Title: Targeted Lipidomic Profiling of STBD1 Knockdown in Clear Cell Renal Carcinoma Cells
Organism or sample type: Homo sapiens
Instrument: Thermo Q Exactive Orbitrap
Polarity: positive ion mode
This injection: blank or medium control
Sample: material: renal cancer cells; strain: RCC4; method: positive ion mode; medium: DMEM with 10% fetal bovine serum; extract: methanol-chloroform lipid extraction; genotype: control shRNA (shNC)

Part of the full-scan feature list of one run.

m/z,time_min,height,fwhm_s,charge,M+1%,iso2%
428.3737,2.53,9.6e4,13,1,26,-
326.3056,2.53,5.2e4,10,-,-,-
847.6237,2.53,3.3e4,25,-,-,-
614.3421,2.53,2.1e4,10,-,-,-
585.7696,2.53,2.1e4,24,3,102,-
869.6376,2.53,2.0e4,26,-,-,-
697.8411,2.53,2.0e4,29,3,118,-
554.1769,2.53,1.8e4,11,-,-,-
712.8511,2.53,1.7e4,28,3,67,-
753.0655,2.55,1.1e5,23,2,51,-
346.3471,2.55,5.4e4,11,1,33,-
506.3805,2.55,4.0e4,15,-,-,-
319.2996,2.55,3.9e4,13,1,30,-
775.0785,2.55,3.8e4,23,2,47,-
876.6456,2.55,2.9e4,23,-,-,-
950.6988,2.55,2.6e4,15,-,-,-
413.4105,2.55,2.4e4,13,-,-,-
634.4684,2.55,2.3e4,26,-,-,-
683.1657,2.55,2.3e4,31,-,-,-
635.1363,2.55,1.9e4,25,-,-,-
920.6703,2.55,1.9e4,28,2,109,-
336.3263,2.58,3.3e5,10,1,22,-
392.2929,2.58,1.7e5,11,1,27,10
540.4479,2.58,8.1e4,13,1,30,-
398.3745,2.58,6.3e4,13,1,26,-
579.5447,2.58,5.3e4,13,1,30,-
395.3640,2.58,5.3e4,11,1,27,-
399.3948,2.58,4.1e4,11,1,22,-
484.3670,2.58,3.8e4,13,2,46,-
212.2010,2.58,3.6e4,10,-,-,-
342.3734,2.58,2.6e4,10,-,-,-
397.3681,2.58,1.9e4,10,-,-,-
293.2953,2.58,1.7e4,8,-,-,-
557.5626,2.61,1.3e5,11,1,31,-
550.3878,2.61,8.7e4,12,1,26,-
462.3539,2.61,3.1e4,13,2,53,-
825.6110,2.61,3.0e4,26,2,100,-
340.3578,2.61,2.7e4,10,-,-,-
412.3905,2.61,1.8e4,8,-,-,-
337.3103,2.61,1.8e4,10,-,-,-
482.3250,2.63,2.2e5,12,1,33,5
752.5637,2.63,1.3e5,21,-,-,-
504.3065,2.63,2.8e4,10,-,-,-
683.5001,2.63,2.2e4,34,3,80,-
526.2891,2.63,1.8e4,8,-,-,-
374.3634,2.66,1.9e5,12,1,21,-
298.3472,2.66,1.6e5,12,1,23,-
478.4393,2.66,7.0e4,12,1,31,-
369.3844,2.66,4.9e4,10,1,23,-
906.6732,2.66,3.0e4,15,1,42,-
620.1269,2.66,2.9e4,28,3,69,-
899.1599,2.66,2.7e4,25,-,-,-
669.1593,2.66,1.9e4,23,-,-,-
496.4216,2.69,6.6e4,13,1,29,-
862.6482,2.69,4.1e4,13,1,54,-
284.3315,2.72,1.3e5,12,1,20,-
260.2376,2.72,3.5e4,7,-,-,-
653.8152,2.72,3.1e4,36,3,92,-
430.3899,2.72,2.0e4,20,-,-,-
408.3956,2.72,2.0e4,10,-,-,-
818.6217,2.75,6.3e4,12,1,45,-
452.3955,2.75,4.6e4,13,1,29,-
803.5981,2.75,4.0e4,25,2,97,-
717.5222,2.75,2.3e4,18,-,-,-
282.2794,2.77,1.4e5,15,1,20,-
372.3477,2.77,5.9e4,12,1,28,-
877.1468,2.77,2.3e4,25,2,70,-
453.2999,2.77,1.8e4,7,-,-,-
691.5304,2.80,2.3e5,8,1,47,11
353.2666,2.80,1.6e5,10,1,19,-
713.5125,2.80,9.5e4,8,1,42,-
690.5334,2.80,5.4e4,7,-,-,-
686.5749,2.80,4.7e4,7,1,51,-
724.5899,2.80,3.3e4,8,-,-,-
713.5854,2.80,3.0e4,7,-,-,-
712.5157,2.80,2.9e4,10,-,-,-
590.7762,2.80,2.0e4,21,-,-,-
530.4060,2.83,1.3e5,13,1,42,-
415.2361,2.83,8.6e4,11,1,23,-
256.2272,2.83,8.6e4,11,-,-,-
774.5951,2.83,7.2e4,13,1,46,-
520.1716,2.83,4.4e4,10,-,-,-
483.2251,2.83,4.1e4,10,-,-,-
398.3631,2.83,3.8e4,11,-,-,-
278.2094,2.83,3.7e4,10,-,-,-
645.4676,2.83,2.5e4,13,-,-,-
473.1961,2.83,2.4e4,8,-,-,-
294.2044,2.83,2.4e4,13,-,-,-
221.1899,2.83,1.9e4,26,-,-,-
978.7128,2.83,1.8e4,31,-,-,-
312.3262,2.83,1.7e4,11,-,-,-
588.1589,2.83,1.7e4,7,-,-,-
751.8797,2.83,1.7e4,20,-,-,-
781.5847,2.85,2.2e5,22,2,86,-
459.4160,2.85,1.4e5,10,1,20,-
487.4475,2.85,1.4e5,10,1,29,-
473.4318,2.85,1.2e5,10,1,25,-
208.1697,2.85,6.2e4,11,-,-,-
239.2006,2.85,3.5e4,13,-,-,-
609.7887,2.85,3.3e4,13,1,37,-
949.6924,2.85,3.2e4,11,2,68,-
736.5357,2.85,3.0e4,18,-,-,-
575.7658,2.85,2.7e4,11,-,-,-
294.8881,2.85,2.2e4,104,-,-,-
505.2065,2.85,1.9e4,8,-,-,-
254.2115,2.85,1.9e4,21,-,-,-
398.4362,2.85,1.9e4,11,-,-,-
362.2916,2.85,1.8e4,8,-,-,-
406.2931,2.88,3.9e5,11,1,21,-
417.3688,2.88,3.9e5,10,1,24,-
457.4731,2.88,3.2e5,11,1,28,6
226.1801,2.88,2.9e5,11,1,20,-
210.1853,2.88,2.1e5,11,1,17,-
270.2427,2.88,1.9e5,11,-,-,-
222.1829,2.88,1.8e5,10,1,15,-
209.1537,2.88,1.7e5,11,1,13,-
244.1908,2.88,1.5e5,11,1,14,-
220.1671,2.88,1.2e5,11,-,-,-
229.1799,2.88,1.0e5,11,-,-,-
334.3081,2.88,1.0e5,10,1,22,-
730.5685,2.88,8.7e4,11,1,40,-
368.3159,2.88,7.9e4,10,1,22,-
444.3798,2.88,7.4e4,11,-,-,-
249.1700,2.88,6.0e4,11,-,-,-
508.3769,2.88,5.8e4,13,1,29,-
854.6319,2.88,4.0e4,26,2,97,-
264.1572,2.88,3.8e4,11,-,-,-
227.1642,2.88,3.8e4,11,-,-,-
386.3262,2.88,3.2e4,11,-,-,-
518.4547,2.88,2.5e4,11,-,-,-
702.5119,2.88,2.4e4,15,3,158,-
445.3759,2.88,2.2e4,8,-,-,-
287.2216,2.88,2.2e4,8,-,-,-
200.2010,2.88,1.7e4,21,-,-,-
350.3054,2.88,1.7e4,6,-,-,-
501.4994,2.91,1.4e5,13,1,38,-
236.1620,2.91,1.1e5,11,-,-,-
686.5417,2.91,1.0e5,10,1,36,-
237.1488,2.91,9.6e4,11,-,-,-
793.6281,2.91,5.6e4,8,1,50,-
356.3888,2.91,5.5e4,13,-,-,-
371.1014,2.91,5.4e4,13,-,-,-
624.4638,2.91,4.9e4,11,3,92,-
206.1511,2.91,4.3e4,11,-,-,-
422.2667,2.91,4.2e4,10,-,-,-
687.8370,2.91,3.9e4,15,3,90,-
639.1394,2.91,3.7e4,17,3,121,-
673.1615,2.91,3.5e4,16,3,105,-
927.6784,2.91,3.2e4,13,2,80,-
308.2949,2.91,3.0e4,10,-,-,-
378.2770,2.91,2.6e4,7,-,-,-
623.4541,2.91,2.5e4,15,-,-,-
520.3772,2.91,2.5e4,11,-,-,-
213.1124,2.91,2.2e4,121,-,-,-
383.3995,2.91,2.2e4,6,-,-,-
413.4466,2.91,2.2e4,12,-,-,-
356.2794,2.91,1.8e4,69,-,-,-
369.2984,2.91,1.7e4,23,-,-,-
811.6085,2.94,1.0e5,24,-,-,-
266.1522,2.94,7.0e4,10,-,-,-
610.1231,2.94,5.2e4,18,-,-,-
883.6527,2.94,4.2e4,23,2,90,-
736.8694,2.94,3.6e4,10,-,-,-
659.1555,2.94,3.4e4,26,-,-,-
722.1947,2.94,3.3e4,23,-,-,-
557.4139,2.94,2.8e4,10,-,-,-
579.9289,2.94,2.0e4,13,-,-,-
722.5296,2.94,1.9e4,38,3,66,-
498.8655,2.94,1.7e4,10,-,-,-
642.5156,2.96,7.1e4,11,1,33,-
832.6182,2.96,5.7e4,21,2,92,-
284.2949,2.96,5.4e4,15,-,-,-
905.6661,2.96,3.1e4,28,2,116,-
934.6875,2.96,3.0e4,26,-,-,-
653.2835,2.96,2.9e4,12,-,-,-
920.6164,2.96,2.3e4,16,1,56,-
535.4009,2.96,2.0e4,11,-,-,-
610.4577,2.96,2.0e4,18,3,62,-
751.2110,2.96,1.9e4,16,3,133,-
356.3525,2.99,1.4e5,10,1,25,-
344.2620,2.99,4.7e4,13,1,26,-
340.3576,2.99,4.5e4,10,-,-,-
812.1100,2.99,4.4e4,21,-,-,-
428.4104,2.99,3.8e4,13,-,-,-
899.6064,2.99,1.9e4,15,-,-,-
737.2049,2.99,1.8e4,7,-,-,-
686.4636,3.02,1.8e4,10,-,-,-
411.3083,3.05,9.6e4,10,1,23,-
876.5909,3.05,2.9e4,20,-,-,-
538.3877,3.05,2.2e4,13,-,-,-
921.1176,3.05,2.1e4,18,-,-,-
466.3299,3.07,3.0e5,11,1,23,-
510.3927,3.07,1.6e5,15,1,29,6
898.6033,3.07,3.0e4,21,2,80,-
510.2941,3.07,2.8e4,10,-,-,-
595.1133,3.07,2.7e4,24,3,114,-
617.5836,3.07,2.5e4,21,-,-,-
488.3135,3.07,2.2e4,10,-,-,-
979.2144,3.07,1.9e4,31,-,-,-
670.3097,3.07,1.9e4,10,-,-,-
